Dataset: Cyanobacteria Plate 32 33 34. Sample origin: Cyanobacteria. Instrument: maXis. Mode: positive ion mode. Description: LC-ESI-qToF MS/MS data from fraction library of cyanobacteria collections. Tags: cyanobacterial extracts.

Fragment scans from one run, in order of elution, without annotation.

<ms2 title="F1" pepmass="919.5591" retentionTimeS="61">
<mz_values>919.5585 651.2791 625.2202 623.2821 622.2773 609.2689 604.2679 591.2587 579.2913 578.2894 564.2708 563.2659 537.2412 536.2415 535.2371 519.2375 518.2310 506.2646 492.2469 491.2421 477.2645 476.2510</mz_values>
<intensity_values>100 8 5 7 14 5 6 7 5 13 6 16 5 17 8 8 16 14 6 10 8 5</intensity_values>
</ms2>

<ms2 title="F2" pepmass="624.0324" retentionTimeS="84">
<mz_values>624.0339 622.0286 559.0195 558.0185 540.0078 477.9873 475.9931 456.9913 455.9902 413.9719 393.9688 351.9628 337.1046 331.9548 329.9535 313.0847 309.9477 291.9404 287.9510 269.9318 267.9398 125.9924</mz_values>
<intensity_values>7 100 5 12 22 12 11 5 5 10 10 6 10 9 7 6 8 4 4 5 6 8</intensity_values>
</ms2>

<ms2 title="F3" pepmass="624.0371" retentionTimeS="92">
<mz_values>624.0372 622.0280 540.9988 540.0090 477.9863 475.9959 455.9844 415.9723 413.9774 393.9695 391.9722 351.9553 337.0976 329.9576 311.9486 289.9389 226.9747</mz_values>
<intensity_values>4 100 3 5 6 12 4 8 4 10 4 5 3 4 3 7 3</intensity_values>
</ms2>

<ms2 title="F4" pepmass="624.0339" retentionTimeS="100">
<mz_values>624.0289 622.0310 558.0121 540.0029 477.9863 475.9972 455.9892 415.9714 413.9786 395.9720 393.9731 337.1028 331.9479 309.9470 289.9431 254.9279</mz_values>
<intensity_values>9 100 11 12 12 7 4 8 5 5 9 4 5 6 8 4</intensity_values>
</ms2>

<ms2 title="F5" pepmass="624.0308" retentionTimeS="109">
<mz_values>624.0332 622.0314 558.0206 540.0063 477.9839 475.9834 456.9883 455.9894 435.9925 415.9689 411.9762 396.9545 393.9712 371.9666 354.9638 337.1018 331.9518 310.9987 290.9245 289.9474 287.9469 191.9609</mz_values>
<intensity_values>7 100 9 13 10 6 5 8 5 6 5 6 12 7 5 6 7 5 7 7 6 7</intensity_values>
</ms2>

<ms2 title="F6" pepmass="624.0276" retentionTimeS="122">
<mz_values>622.0282 539.9985 477.9938 475.9978 413.9861 393.9767 351.9673 337.1063 333.9443 329.9560 291.9366 290.9258 267.9444 204.9743</mz_values>
<intensity_values>100 11 19 10 7 4 5 7 4 6 7 6 5 6</intensity_values>
</ms2>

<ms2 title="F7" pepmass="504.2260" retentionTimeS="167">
<mz_values>504.2264 470.2209 434.1816 325.1859 323.1784 311.1103 307.1108 300.1286 267.1177 253.1040 223.0968 191.0715 185.1074 179.1097 169.0809 168.0778 165.0604 159.0776 153.0546 147.0794 133.0964 109.0689</mz_values>
<intensity_values>100 16 14 9 9 62 10 9 9 9 46 10 8 8 8 61 9 12 16 12 9 9</intensity_values>
</ms2>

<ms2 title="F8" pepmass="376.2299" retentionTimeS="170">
<mz_values>376.2303 374.2145 360.2015 358.2184 357.1197 319.1877 318.1877 317.1738 203.1392 187.1106 179.1019 169.1033 161.0974 149.0947 147.1165 145.1011 145.0620 135.0793 133.0998 131.0837 109.1010 99.0444</mz_values>
<intensity_values>100 17 8 12 6 8 11 8 6 7 5 8 6 5 6 9 8 6 7 6 12 5</intensity_values>
</ms2>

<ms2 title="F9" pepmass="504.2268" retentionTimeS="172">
<mz_values>504.2267 470.2203 434.1823 334.1666 323.1839 319.1888 305.1732 289.1802 264.1249 223.0967 221.1148 197.0795 191.0689 183.0638 181.0861 169.0825 168.0779 167.0684 163.0748 153.0543 149.0602 125.0618</mz_values>
<intensity_values>100 9 5 7 6 5 4 5 8 36 6 6 4 4 5 5 50 5 5 17 5 5</intensity_values>
</ms2>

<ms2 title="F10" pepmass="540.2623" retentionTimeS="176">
<mz_values>540.2622 523.2916 522.2922 395.2056 394.2046 376.1932 358.1815 329.1714 313.1183 223.0963 191.0773 179.0717 178.0658 168.0780 168.0495 159.1074 153.0896 153.0532 140.0524 125.0596 109.1004 99.0271</mz_values>
<intensity_values>100 8 6 23 55 13 9 13 7 9 7 6 10 9 9 6 6 6 6 8 9 10</intensity_values>
</ms2>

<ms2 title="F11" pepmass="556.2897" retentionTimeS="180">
<mz_values>556.2928 554.2736 522.2808 423.1989 412.2357 411.2377 410.2346 392.2241 360.2025 330.1737 329.1700 324.1507 323.1447 203.1039 194.0990 166.0681 161.0942 152.0518 149.0986 140.0518 135.0807 131.0866</mz_values>
<intensity_values>100 5 3 6 4 15 52 7 4 4 9 3 15 3 4 3 4 4 6 11 5 3</intensity_values>
</ms2>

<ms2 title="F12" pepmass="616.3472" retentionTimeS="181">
<mz_values>616.3466 614.2879 521.2422 475.2602 474.2639 362.1857 329.1713 308.1533 281.1366 237.1078 213.1286 177.0888 173.1379 152.0514 149.0965 149.0575 145.1004 140.0531 136.0801 121.0666 114.1265 107.0822</mz_values>
<intensity_values>100 14 11 11 12 12 20 13 11 13 11 17 11 10 12 13 12 10 11 11 12 10</intensity_values>
</ms2>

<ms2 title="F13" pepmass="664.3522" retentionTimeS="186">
<mz_values>664.3546 462.2858 461.2841 460.2793 367.1645 361.2344 327.1543 300.1998 299.1967 293.1849 272.2024 271.2003 216.0989 215.1445 214.1437 214.1068 186.1122 168.1013 163.1127 149.0978 146.0945 142.0787</mz_values>
<intensity_values>45 7 15 43 7 6 6 13 100 7 7 12 5 7 53 10 14 10 8 8 5 5</intensity_values>
</ms2>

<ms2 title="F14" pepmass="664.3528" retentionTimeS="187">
<mz_values>664.3517 462.2849 461.2830 460.2796 347.1962 329.1763 300.2003 299.1964 293.1868 272.2047 271.2011 217.1300 216.1025 215.1477 214.1447 214.1066 187.1157 186.1113 169.1040 168.1001 134.0959 132.1001</mz_values>
<intensity_values>47 3 17 58 5 4 20 100 14 5 19 3 9 8 47 9 4 11 4 11 5 3</intensity_values>
</ms2>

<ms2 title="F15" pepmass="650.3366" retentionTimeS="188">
<mz_values>650.3376 448.2603 447.2683 446.2664 377.2268 347.1892 315.1682 299.1970 289.1395 286.1830 285.1813 280.1678 279.1697 257.1826 216.1022 215.1441 214.1427 200.1292 186.1121 168.1001 154.0913 134.0955</mz_values>
<intensity_values>22 5 11 55 5 8 5 10 7 23 100 6 24 20 11 6 6 32 5 21 5 20</intensity_values>
</ms2>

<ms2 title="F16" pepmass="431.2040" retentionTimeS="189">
<mz_values>431.2035 429.2142 428.1983 413.2308 413.1941 412.1960 411.2167 374.2141 268.1321 253.0956 186.0987 175.0748 172.1171 165.0645 161.0970 149.0954 134.0951 131.0860 109.1015 109.0624 105.0703 103.0144</mz_values>
<intensity_values>100 24 13 12 19 13 23 28 22 11 13 11 11 12 13 10 10 11 12 11 16 10</intensity_values>
</ms2>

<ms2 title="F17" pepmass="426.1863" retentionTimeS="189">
<mz_values>426.1854 424.2225 411.2154 410.1880 408.2193 408.1765 406.2496 392.2241 388.1938 194.0632 180.0870 171.0571 163.0789 159.0788 153.0562 147.0795 135.0805 133.0619 131.0854 123.0810 121.0662 117.0677</mz_values>
<intensity_values>100 18 16 25 18 16 11 10 12 11 10 10 11 16 14 11 14 12 14 11 16 14</intensity_values>
</ms2>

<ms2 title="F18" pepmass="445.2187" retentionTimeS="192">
<mz_values>445.2183 443.1980 443.1824 442.2126 430.2545 427.2069 385.1977 348.1638 265.0990 257.1160 255.0972 241.1189 211.1091 185.1094 173.1254 165.0744 141.0584 135.0805 121.0636 115.0551 109.1021 95.0866</mz_values>
<intensity_values>100 10 8 6 7 12 7 7 9 7 8 6 6 6 6 6 7 8 6 7 17 8</intensity_values>
</ms2>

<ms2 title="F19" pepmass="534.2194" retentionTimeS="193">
<mz_values>534.2198 501.2101 500.2144 433.1345 422.2482 364.1612 238.1793 230.1564 224.0983 223.0955 221.1176 209.0798 197.0793 191.0683 169.0818 168.0780 168.0478 167.0702 163.0744 155.0699 153.0544 129.0756</mz_values>
<intensity_values>100 4 7 6 4 4 3 9 7 51 4 3 4 8 4 41 3 5 5 4 13 7</intensity_values>
</ms2>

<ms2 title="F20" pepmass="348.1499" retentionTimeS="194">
<mz_values>348.1496 305.1352 147.1169 131.0889 130.0868 128.0705 119.0861 113.0142 105.0702</mz_values>
<intensity_values>25 1 1 5 100 4 1 2 2</intensity_values>
</ms2>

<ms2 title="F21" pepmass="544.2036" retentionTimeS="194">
<mz_values>544.2022 457.1328 448.2192 444.1313 432.2331 350.1496 329.1728 283.1523 224.0997 223.0965 208.0728 207.0995 197.0808 179.0714 169.0820 168.0780 163.0756 160.0900 153.0548 133.1009 130.0845 125.0588</mz_values>
<intensity_values>87 11 14 7 8 7 8 19 17 100 22 7 8 10 10 31 14 7 23 7 10 11</intensity_values>
</ms2>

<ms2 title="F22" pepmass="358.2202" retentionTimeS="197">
<mz_values>358.2192 321.1989 297.1829 296.1748 274.1638 237.1596 220.1274 210.1365 203.1035 199.1117 197.1309 185.1308 183.1154 179.1054 171.1146 149.0993 147.0851 143.0835 133.1014 131.0898 128.0629 119.0839</mz_values>
<intensity_values>100 11 11 15 13 10 10 10 10 21 12 11 12 12 10 11 12 14 10 13 10 11</intensity_values>
</ms2>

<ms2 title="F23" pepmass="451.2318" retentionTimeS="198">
<mz_values>451.2326 368.1740 367.1757 365.2844 364.2832 346.2740 223.0952 199.1102 197.0803 169.0819 168.0773 163.0773 158.1520 157.1001 153.0557 149.0575 137.0574 135.0788 133.0636 125.0595 124.1098 111.0416</mz_values>
<intensity_values>97 15 34 9 35 9 56 8 27 10 100 8 9 10 27 7 7 7 9 8 22 9</intensity_values>
</ms2>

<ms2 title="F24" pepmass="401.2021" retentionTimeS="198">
<mz_values>401.2013 254.1552 226.1618 180.1020 168.0801 162.0903 159.0794 158.1525 154.0709 153.0705 149.0933 147.0805 143.0818 142.0687 137.0952 133.0635 131.0870 121.1012 119.0862 109.1013 105.0693 97.0625</mz_values>
<intensity_values>100 9 6 6 6 6 5 6 5 9 10 12 5 8 7 6 7 8 14 8 7 6</intensity_values>
</ms2>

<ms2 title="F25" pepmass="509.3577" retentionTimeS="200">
<mz_values>509.3585 507.2875 507.2575 506.2926 478.1842 420.2130 397.2770 396.2759 223.0952 222.1241 179.1068 168.0498 158.1170 149.0940 147.1149 140.1077 137.0946 136.0837 132.1013 127.0750 109.1000 105.0684</mz_values>
<intensity_values>100 11 8 5 7 5 8 23 8 5 7 9 15 6 6 8 7 6 7 13 8 6</intensity_values>
</ms2>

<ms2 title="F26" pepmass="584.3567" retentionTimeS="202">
<mz_values>584.3593 457.1886 329.2080 311.2000 305.1372 283.2076 241.1558 225.1649 215.1055 205.1209 201.1286 187.1129 183.1168 171.1167 165.0900 161.0956 159.1176 157.1008 147.1164 145.1013 135.1183 119.0841</mz_values>
<intensity_values>100 5 6 9 6 8 6 8 5 5 6 7 4 4 8 4 7 5 7 4 4 5</intensity_values>
</ms2>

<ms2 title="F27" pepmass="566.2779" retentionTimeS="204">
<mz_values>566.2783 564.3779 378.2079 360.1996 358.2165 275.1699 208.1123 203.0717 194.1024 180.0806 167.0730 166.0679 161.1286 159.0760 153.0585 151.0591 142.0503 129.0501 123.0834 109.0988 97.0284 97.0116</mz_values>
<intensity_values>100 8 17 14 12 8 8 8 8 12 11 13 10 11 8 8 9 14 9 10 8 10</intensity_values>
</ms2>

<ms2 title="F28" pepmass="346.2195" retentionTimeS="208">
<mz_values>346.2199 344.1303 313.1758 287.1645 275.1989 261.1124 260.1437 215.1161 211.1127 182.1538 173.1306 165.0730 159.0782 157.0975 152.0536 143.0841 131.0849 130.0857 128.0608 119.0863 104.0698 95.0459</mz_values>
<intensity_values>100 9 9 8 9 13 9 9 9 12 15 11 9 9 10 10 9 10 11 10 9 9</intensity_values>
</ms2>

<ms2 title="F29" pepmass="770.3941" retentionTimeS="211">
<mz_values>770.3923 666.3580 665.3553 664.3521 460.2817 405.2393 347.1980 330.1964 300.1973 299.1959 293.1861 271.2015 223.0990 216.1009 215.1478 214.1431 193.1424 192.1383 186.1100 168.1012 109.1003 107.0488</mz_values>
<intensity_values>19 15 42 100 28 14 6 6 13 96 7 37 6 14 11 48 5 20 10 34 8 8</intensity_values>
</ms2>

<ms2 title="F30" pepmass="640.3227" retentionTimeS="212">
<mz_values>640.3234 623.3359 577.3255 576.3229 562.3107 535.2938 505.2903 401.2000 390.2307 389.2242 388.2220 349.1560 335.1822 334.1662 278.1466 239.1382 236.1249 187.1157 165.0957 147.0774 121.1029 107.0472</mz_values>
<intensity_values>100 14 15 61 7 7 7 9 8 8 15 8 8 8 7 7 12 8 7 7 13 7</intensity_values>
</ms2>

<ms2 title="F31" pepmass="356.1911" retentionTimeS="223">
<mz_values>356.1911 354.1815 341.2083 337.1722 297.1790 296.1736 295.1684 213.1156 205.1251 187.1143 180.0974 175.1147 171.1202 167.0931 157.1018 145.1032 131.0870 128.0617 119.0857 117.0693 109.1011 105.0707</mz_values>
<intensity_values>100 16 16 19 40 25 35 12 34 12 12 23 16 16 25 20 22 16 18 18 23 22</intensity_values>
</ms2>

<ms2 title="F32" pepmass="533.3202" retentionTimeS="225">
<mz_values>533.3180 503.2943 422.2433 421.2426 420.2916 420.2348 337.1015 328.2277 327.2263 292.1855 274.1446 221.1901 171.1173 159.0918 142.0820 139.1101 133.0937</mz_values>
<intensity_values>100 4 4 10 7 40 4 4 24 9 6 4 6 4 4 4 6</intensity_values>
</ms2>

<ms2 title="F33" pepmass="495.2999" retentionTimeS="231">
<mz_values>495.2998 493.2751 479.1797 417.1984 413.1335 322.1482 303.1477 286.1411 285.1372 280.1351 272.1247 271.1210 269.1190 267.1273 254.1136 253.1112 241.1106 235.0998 196.0788 179.0525 168.0840 147.0786</mz_values>
<intensity_values>100 18 10 12 4 4 32 7 50 5 5 28 12 19 7 37 4 21 5 9 4 4</intensity_values>
</ms2>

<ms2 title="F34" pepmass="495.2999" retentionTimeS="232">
<mz_values>495.3002 493.2753 479.1785 463.2746 417.1998 304.1501 303.1479 289.1283 286.1422 285.1379 272.1255 271.1214 269.1180 268.1260 267.1258 254.1131 253.1115 251.1586 241.1101 235.1013 179.0540 147.0788</mz_values>
<intensity_values>100 10 6 3 6 5 24 4 3 42 5 30 12 5 14 5 39 3 5 23 4 3</intensity_values>
</ms2>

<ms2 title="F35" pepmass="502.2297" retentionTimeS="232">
<mz_values>502.2298 402.1468 401.1457 391.2647 390.2641 335.2399 334.2370 321.2250 320.2227 306.2069 289.1794 277.1798 274.1474 273.1440 221.1169 209.1174 167.0712 155.0694 154.0629 153.0541 135.1176 133.1016</mz_values>
<intensity_values>100 3 12 6 23 3 6 3 7 3 4 3 9 73 3 2 4 8 2 4 6 2</intensity_values>
</ms2>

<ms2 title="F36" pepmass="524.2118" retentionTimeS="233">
<mz_values>524.2122 522.2707 522.1663 521.2726 521.1705 506.2648 414.2520 413.2501 412.2475 392.2670 391.2646 390.2642 346.2763 335.2370 334.2366 320.2227 295.1796 273.1454 264.1965 252.1668 251.1613 137.0969</mz_values>
<intensity_values>100 2 2 2 4 2 2 8 40 3 11 23 2 1 9 7 3 2 3 4 23 2</intensity_values>
</ms2>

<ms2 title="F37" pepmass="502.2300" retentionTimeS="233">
<mz_values>502.2304 499.2718 401.1455 391.2672 390.2637 334.2387 321.1506 320.2238 306.2073 289.1798 277.1787 274.1476 273.1445 221.1185 207.1046 167.0896 167.0700 155.0697 154.0621 153.0548 135.1168 133.1013</mz_values>
<intensity_values>97 4 17 6 28 9 3 8 4 4 5 16 100 4 4 4 5 14 4 6 6 4</intensity_values>
</ms2>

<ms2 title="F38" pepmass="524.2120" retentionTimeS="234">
<mz_values>524.2127 521.1745 414.2508 413.2495 412.2463 391.2676 390.2635 360.2930 346.2724 335.2393 334.2375 325.1626 321.2146 320.2227 308.1853 295.1896 252.1676 251.1614 243.0973 157.1043 153.0924 135.1184</mz_values>
<intensity_values>100 2 1 8 34 7 16 1 2 2 8 2 2 6 2 1 3 17 2 1 1 1</intensity_values>
</ms2>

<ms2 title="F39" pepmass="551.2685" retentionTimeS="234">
<mz_values>551.2673 531.2556 367.1645 366.1624 349.2053 348.2002 347.1968 339.0825 311.1990 289.1425 273.1857 188.1175 187.1165 186.1129 175.1096 163.1077 161.1309 159.1201 158.1179 147.1159 134.0972 131.0857</mz_values>
<intensity_values>4 3 3 4 3 14 68 2 2 2 4 3 15 100 2 2 3 2 26 2 2 2</intensity_values>
</ms2>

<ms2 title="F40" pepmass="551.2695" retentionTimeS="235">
<mz_values>551.2682 549.2938 367.1652 366.1622 349.2029 348.2004 347.1977 188.1186 187.1156 186.1132 159.1221 158.1182 134.0973</mz_values>
<intensity_values>2 1 1 3 1 14 57 2 9 100 2 22 2</intensity_values>
</ms2>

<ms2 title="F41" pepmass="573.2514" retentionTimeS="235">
<mz_values>573.2502 571.2487 501.1895 496.3064 495.2933 475.1964 474.2011 473.1999 388.1466 348.1669 344.2271 343.2230 303.1484 289.1412 286.1446 285.1383 267.1301 253.1120 251.1611 235.1016 223.0955 126.0537</mz_values>
<intensity_values>100 4 4 4 13 6 8 30 5 5 5 11 9 3 3 11 4 4 12 3 4 3</intensity_values>
</ms2>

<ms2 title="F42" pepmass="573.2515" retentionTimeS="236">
<mz_values>573.2514 496.3022 495.2970 475.2025 474.2025 473.1979 388.1483 344.2263 343.2253 341.1811 303.1484 285.1392 271.1233 269.1263 253.1119 251.1608 241.1271 237.0431 223.0960 141.0527 126.0510 105.0700</mz_values>
<intensity_values>100 4 14 4 20 47 4 4 6 4 9 10 4 6 5 7 4 4 4 5 6 4</intensity_values>
</ms2>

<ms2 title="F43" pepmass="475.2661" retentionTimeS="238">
<mz_values>473.2425 473.2115 459.2094 456.1376 417.2130 336.1491 335.1527 251.1620 245.1108 224.0986 223.0959 168.0756 165.0950 153.0543 145.0862 135.1189 123.1168 119.0870</mz_values>
<intensity_values>4 5 4 4 4 4 4 100 3 4 13 6 3 3 3 5 4 5</intensity_values>
</ms2>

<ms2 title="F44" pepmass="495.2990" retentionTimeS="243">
<mz_values>495.3002 493.2737 475.2670 417.2012 303.1472 289.1282 285.1367 280.1388 272.1224 271.1212 268.1187 267.1252 259.1230 253.1125 251.1623 241.1076 235.1008 209.1301 207.1044 196.0794 149.0938 91.0557</mz_values>
<intensity_values>100 30 7 9 32 7 52 6 8 40 9 35 7 45 6 6 32 6 6 7 7 8</intensity_values>
</ms2>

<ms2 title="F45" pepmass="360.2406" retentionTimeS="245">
<mz_values>360.2415 358.2067 342.2460 326.2025 299.1925 277.1411 237.1128 183.1141 177.0961 169.1018 169.0441 168.0797 161.0954 145.1005 143.0868 133.0995 131.0842 121.1017 105.0718</mz_values>
<intensity_values>100 21 15 25 16 16 16 12 11 20 15 17 10 34 16 16 19 15 15</intensity_values>
</ms2>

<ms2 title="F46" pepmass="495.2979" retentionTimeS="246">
<mz_values>495.2997 493.2756 417.1958 355.1902 303.1483 286.1417 285.1357 273.1339 271.1223 268.1288 267.1238 254.1136 253.1106 249.1494 241.1190 239.0990 235.0994 223.0977 186.1132 153.0566 151.0565 117.0709</mz_values>
<intensity_values>100 17 8 7 35 18 50 7 43 9 15 6 31 7 7 8 24 13 7 6 6 6</intensity_values>
</ms2>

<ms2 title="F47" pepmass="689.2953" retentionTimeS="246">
<mz_values>689.2952 672.2916 671.2848 557.2419 555.2399 507.0228 473.1989 461.2518 395.1815 383.2346 361.1574 360.1932 357.1953 356.1888 355.1872 319.0858 295.1657 239.1815 237.1641 207.1135 202.1318 173.0950</mz_values>
<intensity_values>25 5 10 5 7 19 5 8 5 5 5 7 9 31 100 5 9 7 7 5 7 5</intensity_values>
</ms2>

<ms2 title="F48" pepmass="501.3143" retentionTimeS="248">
<mz_values>499.2639 418.2407 401.1420 390.2628 320.2221 289.1739 288.1400 277.1800 275.1557 275.1112 274.1468 273.1435 223.0972 165.0899 159.1162 155.0708 133.0999 110.0680 107.0833</mz_values>
<intensity_values>2 1 3 2 1 1 1 2 1 1 15 100 1 2 2 1 2 1 2</intensity_values>
</ms2>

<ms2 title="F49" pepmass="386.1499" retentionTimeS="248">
<mz_values>386.1501 384.2426 355.2357 352.1965 343.1565 286.1327 282.1388 281.1360 251.1451 221.0780 185.0953 179.1768 178.0732 171.1416 168.0789 165.1019 161.0923 159.0891 145.1002 137.0907 131.0871 107.0838</mz_values>
<intensity_values>100 5 6 4 4 2 4 5 4 3 6 3 2 4 4 4 4 3 5 4 3 3</intensity_values>
</ms2>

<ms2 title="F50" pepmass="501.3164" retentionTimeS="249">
<mz_values>499.2735 499.2276 498.2277 401.1460 390.2649 334.2352 307.1378 291.1543 289.1389 275.1451 274.1478 273.1444 271.1247 269.1485 245.1071 241.1150 187.1130 175.1154 173.1304 173.0966 167.0680 166.0845</mz_values>
<intensity_values>4 1 2 2 2 1 2 1 2 2 13 100 1 2 1 1 2 1 2 2 1 2</intensity_values>
</ms2>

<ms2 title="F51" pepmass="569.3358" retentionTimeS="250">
<mz_values>569.3364 567.2347 551.3252 473.1961 398.1318 341.2090 325.2039 303.1470 289.1791 289.1289 285.1417 271.1249 268.1260 267.1287 267.0539 263.1198 253.1143 251.1615 245.1091 145.1040 137.0581 126.0539</mz_values>
<intensity_values>26 25 21 100 21 37 30 39 21 37 93 26 22 45 38 43 46 44 24 24 25 22</intensity_values>
</ms2>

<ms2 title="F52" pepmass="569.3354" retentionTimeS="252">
<mz_values>519.2952 473.1951 463.1524 343.2377 341.2039 339.1907 327.1510 325.2011 309.1384 303.1458 289.1756 286.1395 285.1396 273.1411 267.1254 263.1306 253.1120 236.1008 235.1050 163.1152 142.0764 126.0510</mz_values>
<intensity_values>44 100 21 26 25 23 26 21 28 68 21 28 61 41 28 27 22 24 32 30 23 27</intensity_values>
</ms2>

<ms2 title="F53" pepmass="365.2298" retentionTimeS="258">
<mz_values>365.2277 363.2221 349.2362 345.2025 289.1759 277.1443 275.1244 268.1309 253.1454 237.1438 236.1375 235.1299 222.1176 221.2278 221.1137 213.1623 205.1194 167.0705 159.1187 151.0725 145.1027 129.0699</mz_values>
<intensity_values>7 6 3 5 7 3 4 8 5 9 100 4 4 5 18 4 11 6 5 3 8 7</intensity_values>
</ms2>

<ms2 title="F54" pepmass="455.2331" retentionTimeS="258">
<mz_values>455.2326 453.2794 446.7238 439.2357 438.7331 438.2304 388.1844 387.6833 224.1004 223.0963 221.1881 221.1148 205.0889 200.1095 198.1810 197.0768 191.0738 168.0777 163.0743 139.0740 137.0968 135.0802</mz_values>
<intensity_values>59 11 7 11 10 15 18 8 10 100 21 12 9 9 8 8 14 34 13 9 9 9</intensity_values>
</ms2>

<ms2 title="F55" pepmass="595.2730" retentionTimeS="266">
<mz_values>595.2735 592.3233 367.1698 328.2173 289.1776 229.1183 228.1208 227.1011 216.1353 179.0675 168.0762 140.0571</mz_values>
<intensity_values>100 8 7 8 10 5 13 5 5 5 9 6</intensity_values>
</ms2>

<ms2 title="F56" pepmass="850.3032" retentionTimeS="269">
<mz_values>850.3033 848.3047 666.3566 665.3566 664.3514 646.2274 644.2316 485.1465 484.1530 483.1474 460.2816 299.1964 273.0521 272.0470 271.2014 271.0522 270.0487 216.1032 214.1429 186.9570 184.9593 168.1036</mz_values>
<intensity_values>31 21 8 12 32 20 13 28 9 39 11 48 16 86 12 17 100 8 26 22 26 11</intensity_values>
</ms2>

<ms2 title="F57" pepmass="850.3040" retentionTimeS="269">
<mz_values>850.3025 848.3015 665.3557 664.3514 646.2307 644.2330 485.1469 484.1521 483.1494 460.2801 299.1978 273.0492 272.0471 271.2018 271.0517 270.0492 216.1006 214.1438 186.9576 186.1121 184.9594 168.1013</mz_values>
<intensity_values>34 26 15 25 21 13 23 9 30 15 35 11 94 11 12 100 7 14 20 7 21 9</intensity_values>
</ms2>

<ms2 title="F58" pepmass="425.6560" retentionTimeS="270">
<mz_values>347.1973 333.6791 333.1819 332.6790 300.2003 299.1972 293.1870 272.2061 271.2016 216.1018 214.1438 214.1063 205.0789 188.0524 187.9598 186.9581 186.1120 185.9623 184.9599 168.1017 134.0979 132.0997</mz_values>
<intensity_values>2 3 2 9 6 38 4 2 5 2 11 2 2 3 6 100 5 7 83 3 4 2</intensity_values>
</ms2>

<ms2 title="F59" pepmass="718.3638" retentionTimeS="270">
<mz_values>718.3611 715.4094 715.3361 516.2977 515.2959 514.2923 422.2386 415.2180 413.2300 407.2363 354.2118 353.2086 317.1724 245.1153 187.1161 186.1124 169.1048 168.1021 168.0755 159.1164 157.0975 140.1095</mz_values>
<intensity_values>16 4 3 4 8 42 3 4 19 3 5 19 4 3 11 100 4 23 3 3 3 5</intensity_values>
</ms2>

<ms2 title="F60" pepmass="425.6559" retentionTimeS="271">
<mz_values>366.1667 347.1936 333.1807 332.6807 300.1993 299.1967 293.1865 271.2019 216.1017 215.1449 214.1436 214.1070 205.0793 188.0515 187.9608 186.9576 186.1139 185.9625 184.9600 168.1017 158.1203 134.0963</mz_values>
<intensity_values>2 3 3 8 8 44 5 6 5 4 11 3 3 3 4 94 6 11 100 6 3 4</intensity_values>
</ms2>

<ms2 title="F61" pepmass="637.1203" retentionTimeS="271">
<mz_values>637.1197 634.3368 438.0880 401.2328 332.1949 331.1873 329.1734 325.1978 317.1722 313.1810 245.1153 206.0827 205.0839 201.0397 200.0366 193.0819 183.0292 182.0269 173.0908 164.0161 157.0736 121.1003</mz_values>
<intensity_values>50 7 6 6 4 25 7 6 7 7 10 6 4 11 83 5 12 100 8 9 5 5</intensity_values>
</ms2>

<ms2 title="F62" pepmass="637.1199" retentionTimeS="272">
<mz_values>637.1177 635.3284 523.3004 438.0911 413.2510 402.2304 401.2306 334.2405 332.1892 331.1892 328.2264 325.1940 245.1206 206.1180 205.0838 201.0434 200.0724 200.0382 191.1488 184.0254 183.0295 182.0265</mz_values>
<intensity_values>42 11 10 8 9 7 29 7 8 28 13 13 7 7 17 7 8 100 7 10 13 86</intensity_values>
</ms2>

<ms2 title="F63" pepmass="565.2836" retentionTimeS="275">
<mz_values>565.2778 563.2810 418.2206 363.2168 362.2134 361.2105 353.1552 305.1759 256.1701 254.0963 223.1352 202.1339 201.1302 200.1277 187.1466 172.1335 172.0939 164.1051 155.0663 147.0785 137.0975 125.0568</mz_values>
<intensity_values>5 5 5 6 22 55 5 5 5 7 6 6 12 100 6 26 4 6 5 4 5 5</intensity_values>
</ms2>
